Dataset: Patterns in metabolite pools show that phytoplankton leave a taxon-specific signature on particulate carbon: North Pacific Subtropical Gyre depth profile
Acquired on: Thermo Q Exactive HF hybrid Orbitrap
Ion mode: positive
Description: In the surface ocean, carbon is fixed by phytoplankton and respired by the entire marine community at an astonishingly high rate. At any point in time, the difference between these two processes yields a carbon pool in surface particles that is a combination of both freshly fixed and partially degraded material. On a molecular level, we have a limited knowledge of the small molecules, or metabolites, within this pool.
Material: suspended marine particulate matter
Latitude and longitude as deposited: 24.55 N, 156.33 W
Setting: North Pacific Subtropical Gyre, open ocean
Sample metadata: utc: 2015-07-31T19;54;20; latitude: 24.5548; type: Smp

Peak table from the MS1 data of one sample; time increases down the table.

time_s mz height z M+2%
421 373.128 4.6e4 - -
421 199.988 3.0e5 1 -
421 338.091 1.4e5 - -
421 243.196 4.5e4 - -
421 378.084 2.6e4 - -
422 213.149 9.1e4 1 -
422 195.138 9.1e4 1 -
422 258.207 5.3e4 - -
422 235.131 4.8e4 - -
422 342.228 3.4e4 - -
422 397.147 5.4e4 - -
422 392.192 4.3e4 - -
422 183.989 2.9e4 - -
422 141.984 2.6e4 - -
424 261.110 3.2e5 1 -
424 245.136 1.8e5 1 -
424 163.075 1.4e5 1 -
424 239.128 1.1e5 1 -
424 284.186 3.3e4 - -
424 199.988 3.1e5 - -
424 141.047 8.4e4 - -
424 297.206 3.2e4 - -
424 105.034 2.5e4 - -
425 456.275 2.2e5 1 -
425 200.201 7.3e4 - -
425 243.207 3.3e4 - -
426 111.021 3.8e5 - -
426 153.994 3.0e5 - -
426 158.986 1.6e5 - -
426 141.984 1.4e5 - -
426 124.041 1.4e5 - -
426 141.051 1.3e5 1 15
426 181.015 1.1e5 - -
426 182.033 1.1e5 - -
426 168.016 9.2e4 - -
426 165.068 8.5e4 - -
426 156.984 7.4e4 - -
426 215.983 6.9e4 - -
426 115.964 5.7e4 - -
426 262.050 4.7e4 - -
426 184.030 4.4e4 - -
426 171.006 4.2e4 - -
426 192.062 4.2e4 - -
426 183.010 4.1e4 - -
426 164.921 3.9e4 - -
426 141.007 3.6e4 - -
426 198.017 3.5e4 - -
426 401.196 3.5e4 - -
426 171.960 3.4e4 - -
426 241.141 3.4e4 - -
426 111.522 3.0e4 - -
426 183.989 2.6e4 - -
426 199.988 3.1e5 1 -
426 419.207 6.1e4 1 -
426 286.201 2.5e4 - -
427 407.207 3.2e4 - -
427 229.144 6.4e4 - -
427 274.202 2.9e4 - -
427 225.055 2.8e4 - -
428 148.106 1.2e5 1 -
428 223.138 7.0e4 - -
428 156.991 9.8e4 - -
428 219.196 8.7e4 1 -
429 111.021 2.4e5 - -
429 316.227 4.5e4 - -
429 315.158 3.1e4 - -
429 99.014 2.5e4 - -
430 318.264 5.3e4 1 -
430 183.989 2.8e4 - -
431 201.149 4.3e4 - -
431 196.170 2.9e5 1 -
431 453.344 1.2e5 2 -
431 141.047 5.8e4 - -
432 156.991 1.0e5 - -
432 225.185 4.9e4 - -
432 111.021 2.3e5 - -
432 412.291 3.5e4 - -
433 212.165 2.6e5 1 -
433 230.175 1.6e5 1 -
433 275.233 3.6e4 - -
433 252.157 3.5e4 - -
433 184.170 2.9e4 - -
433 216.096 4.4e4 - -
433 169.076 3.2e4 - -
433 217.144 2.7e4 - -
434 188.564 7.6e4 - -
434 209.060 3.2e4 - -
435 199.988 3.2e5 1 -
435 156.991 1.1e5 - -
435 419.207 6.5e4 1 -
435 111.021 2.3e5 - -
435 401.196 6.4e4 1 -
435 436.234 3.9e4 - -
435 373.201 3.7e4 - -
435 290.620 3.7e4 2 -
435 321.170 2.8e4 - -
435 355.191 2.6e4 - -
436 287.141 7.8e4 1 -
436 327.196 3.4e4 - -
436 231.078 3.1e4 - -
437 99.014 2.6e4 - -
439 403.212 7.2e4 1 -
439 215.164 5.8e4 - -
439 179.143 3.6e4 - -
439 342.264 1.6e5 1 -
439 421.223 9.8e4 1 -
439 111.021 2.3e5 - -
440 315.265 9.3e4 1 -
441 191.107 3.6e4 - -
441 356.280 2.9e4 - -
441 127.039 1.4e5 - -
441 183.989 3.1e4 - -
441 113.024 2.9e4 - -
442 111.021 2.3e5 - -
442 223.064 3.4e4 - -
442 156.991 1.0e5 - -
442 323.186 4.7e4 - -
443 199.988 3.1e5 - -
443 539.286 7.3e4 1 -
443 509.887 4.9e4 2 -
443 584.344 3.7e4 1 -
443 556.313 3.1e4 - -
443 216.196 1.2e5 1 -
443 561.268 4.1e4 1 -
443 123.046 2.6e4 - -
443 344.244 2.8e4 - -
444 111.021 2.3e5 - -
444 223.097 2.5e4 - -
445 285.167 3.6e4 - -
445 157.123 3.0e4 - -
445 185.154 3.5e4 - -
445 167.143 3.4e4 - -
445 149.133 2.8e4 - -
446 188.564 5.9e4 - -
446 483.354 3.9e4 1 -
446 505.336 2.6e4 - -
446 500.380 7.6e4 1 -
446 227.201 5.9e4 - -
447 156.991 9.5e4 - -
447 299.222 3.0e4 - -
448 141.984 2.5e4 - -
448 316.227 8.4e4 1 -
448 91.030 3.7e4 - -
449 201.131 4.5e4 - -
450 524.271 3.4e4 - -
450 199.566 2.4e5 - -
450 220.079 1.6e5 - -
450 260.114 1.1e5 1 -
450 200.068 2.7e4 - -
450 191.577 2.6e4 - -
450 207.552 6.3e4 - -
450 300.106 6.1e4 - -
450 201.185 4.6e4 - -
450 362.077 3.1e4 - -
451 286.157 1.0e5 - -
451 188.564 8.0e4 - -
452 216.094 4.8e4 - -
452 330.180 3.1e4 - -
452 201.074 3.3e4 - -
453 214.115 2.6e4 - -
453 199.988 3.0e5 - -
453 158.154 2.1e5 1 -
453 136.062 3.9e5 - -
453 111.021 2.2e5 - -
453 127.039 1.2e5 - -
453 141.047 1.1e5 - -
453 195.123 9.5e4 - -
453 123.046 2.8e4 - -
454 127.050 8.5e4 - -
454 329.174 3.1e4 - -
454 99.014 2.7e4 - -
454 398.254 4.7e4 - -
454 335.186 3.5e4 - -
454 370.223 2.9e4 - -
454 353.196 2.8e4 - -
454 183.989 2.8e4 - -
455 173.079 7.2e4 - -
455 99.045 4.2e4 - -
455 141.984 2.9e4 - -
455 596.328 1.7e5 1 -
455 295.112 7.1e4 2 -
455 216.096 6.2e4 - -
455 246.243 3.6e4 - -
455 183.140 3.1e4 - -
455 612.323 3.0e4 - -
455 185.024 2.9e4 - -
455 303.098 2.8e4 - -
456 156.991 1.1e5 - -
456 347.170 3.9e4 - -
456 123.046 2.9e4 - -
456 189.185 4.5e4 - -
457 195.123 8.3e4 - -
457 99.014 2.7e4 - -
458 182.033 7.9e4 - -
458 184.030 3.0e4 - -
458 214.180 8.7e4 1 -
459 434.294 2.8e4 - -
459 111.021 2.2e5 - -
460 199.988 2.9e5 - -
460 489.243 2.9e4 1 -
460 197.154 3.9e4 - -
460 91.030 3.4e4 - -
461 353.212 2.2e5 1 -
461 371.222 1.8e5 1 -
461 399.217 1.4e5 1 -
461 269.118 7.5e4 2 -
461 373.238 5.0e4 - -
462 289.631 2.6e4 - -
462 111.021 2.3e5 - -
462 166.991 2.6e4 - -
462 123.046 2.6e4 - -
462 267.193 2.5e4 - -
463 227.201 1.9e5 1 -
463 302.233 3.6e4 - -
463 111.021 2.4e5 - -
463 316.228 1.6e5 1 -
463 382.244 4.8e4 1 -
463 276.015 3.2e4 - -
464 278.027 3.7e5 1 6
464 294.000 1.3e5 - -
464 167.549 8.5e4 2 -
464 189.060 7.1e4 2 -
464 91.030 3.9e4 - -
464 190.058 3.1e4 - -
464 160.031 2.7e4 - -
465 208.575 2.7e5 2 -
465 274.090 2.4e5 2 -
465 180.073 1.2e5 2 -
465 450.249 1.2e5 1 -
465 339.069 8.1e4 - -
465 176.554 6.3e4 - -
465 370.067 5.3e4 - -
465 195.550 4.2e4 - -
465 282.076 2.7e4 - -
465 319.054 1.9e5 1 -
465 433.223 1.1e5 1 -
465 156.991 1.0e5 - -
465 415.212 6.5e4 1 -
465 262.050 4.6e4 - -
465 455.205 3.3e4 - -
465 478.281 3.3e4 - -
465 253.577 3.1e4 - -
465 289.144 1.2e5 1 -
465 361.165 4.5e4 - -
466 183.989 2.9e4 - -
467 357.169 3.1e4 - -
467 111.021 2.1e5 - -
467 185.154 3.2e4 - -
467 167.143 2.6e4 - -
468 156.991 1.0e5 - -
468 304.176 4.8e4 - -
468 307.248 3.5e4 - -
469 113.060 6.8e4 - -
469 293.157 2.7e4 - -
469 111.021 2.4e5 - -
469 309.131 1.4e5 1 -
469 332.207 3.2e4 - -
470 365.196 3.2e4 - -
471 156.991 9.7e4 - -
471 201.185 4.7e4 - -
471 344.244 2.9e4 - -
471 225.055 4.0e4 - -
471 406.223 3.1e4 - -
472 123.046 3.2e4 - -
472 111.021 2.2e5 - -
473 141.047 1.6e5 - -
473 127.050 6.1e4 - -
473 216.095 3.5e4 - -
473 156.991 9.6e4 - -
473 91.030 4.6e4 - -
473 590.010 3.0e4 - -
473 265.104 2.9e4 - -
474 433.223 6.9e4 1 -
474 299.183 5.2e4 - -
474 171.138 4.0e4 - -
474 331.154 3.4e4 - -
475 272.186 6.4e4 1 -
475 195.138 5.1e4 - -
475 300.217 1.3e5 1 -
475 322.243 7.9e4 1 -
475 375.291 4.1e4 - -
475 314.233 3.2e4 - -
475 380.246 3.1e4 - -
475 340.253 2.9e4 - -
475 260.122 4.7e4 - -
475 304.232 4.1e4 - -
476 266.173 3.7e5 1 -
476 289.249 3.1e5 1 -
476 198.185 2.7e5 1 -
476 250.199 1.5e5 1 -
476 245.175 4.6e4 - -
476 180.175 1.5e5 1 -
476 163.148 5.6e4 - -
476 181.159 4.9e4 - -
476 208.170 3.6e4 - -
476 182.599 2.9e4 - -
477 470.333 5.9e4 1 -
477 358.175 1.6e5 1 -
477 236.086 1.1e5 1 -
477 312.170 5.1e4 - -
477 179.086 4.5e4 - -
478 243.159 4.3e4 - -
478 341.121 1.8e5 1 -
478 319.139 1.4e5 1 -
478 364.197 1.1e5 1 -
478 273.097 5.4e4 - -
478 325.147 5.3e4 - -
478 349.201 3.1e4 - -
478 269.147 7.5e4 - -
478 231.159 5.2e4 - -
478 176.083 3.4e4 - -
478 351.159 3.0e4 - -
479 253.174 3.8e4 - -
479 247.166 3.0e4 - -
479 293.175 3.0e4 - -
479 311.186 2.7e4 - -
480 177.055 2.7e5 1 -
480 127.039 1.6e5 - -
480 190.050 1.4e5 - -
480 179.107 3.8e4 - -
480 121.029 2.8e4 - -
480 113.024 2.5e4 - -
480 227.201 3.4e4 - -
481 141.047 2.1e5 - -
481 223.097 1.3e5 1 -
481 227.164 9.3e4 1 -
481 127.050 7.6e4 - -
481 209.154 6.9e4 - -
481 126.055 4.8e4 - -
481 261.128 4.6e4 - -
481 111.044 4.2e4 - -
481 102.536 3.6e5 - -
481 199.988 2.9e5 1 -
481 272.222 3.8e4 - -
481 249.146 3.0e4 - -
482 156.991 1.0e5 - -
482 111.021 2.4e5 - -
482 216.096 4.0e4 - -
483 215.164 4.0e4 - -
483 178.123 3.0e4 - -
483 145.035 1.7e5 - -
483 185.190 3.6e4 - -
483 203.201 3.3e4 - -
484 156.991 1.0e5 - -
485 331.191 5.7e4 1 -
485 640.319 3.4e4 - -
485 415.212 3.3e4 - -
485 645.274 3.0e4 1 -
485 450.249 2.3e5 1 -
485 301.180 1.1e5 1 -
485 393.191 8.8e4 1 -
485 297.628 8.8e4 2 -
485 369.206 4.2e4 - -
485 434.218 3.6e4 - -
485 313.180 3.0e4 - -
485 455.205 2.9e4 - -
486 311.186 4.2e4 - -
486 123.046 3.2e4 - -
486 199.988 2.8e5 - -
486 104.031 1.1e5 - -
487 197.020 2.8e4 - -
488 347.149 4.2e4 - -
488 111.021 2.1e5 - -
488 241.216 4.3e4 - -
488 216.095 4.0e4 - -
488 424.327 3.7e4 - -
488 295.227 3.6e4 - -
489 91.055 9.2e4 - -
489 141.047 7.6e4 - -
489 183.175 2.9e4 - -
490 199.988 2.6e5 1 -
490 127.050 5.1e4 - -
490 199.170 8.3e4 1 -
490 181.159 6.0e4 - -
490 163.148 3.5e4 - -
491 275.141 2.6e4 - -
491 331.248 3.8e4 - -
492 111.021 2.3e5 - -
492 255.159 6.5e4 - -
492 143.011 5.7e4 - -
492 226.200 4.8e4 - -
492 141.984 2.6e4 - -
493 347.186 8.2e4 1 -
493 417.228 4.4e4 - -
493 99.014 2.6e4 - -
494 277.107 5.6e4 - -
494 200.008 3.7e4 - -
494 225.196 3.5e5 - -
496 260.555 3.3e4 - -
496 281.118 6.1e4 1 -
496 299.183 4.5e4 - -
496 171.138 3.4e4 - -
496 111.021 2.2e5 - -
496 91.030 4.7e4 - -
497 199.988 2.6e5 - -
497 155.991 7.3e4 - -
497 405.228 3.1e4 - -
498 433.223 6.9e4 1 -
498 277.180 3.7e4 - -
498 197.020 2.6e4 - -
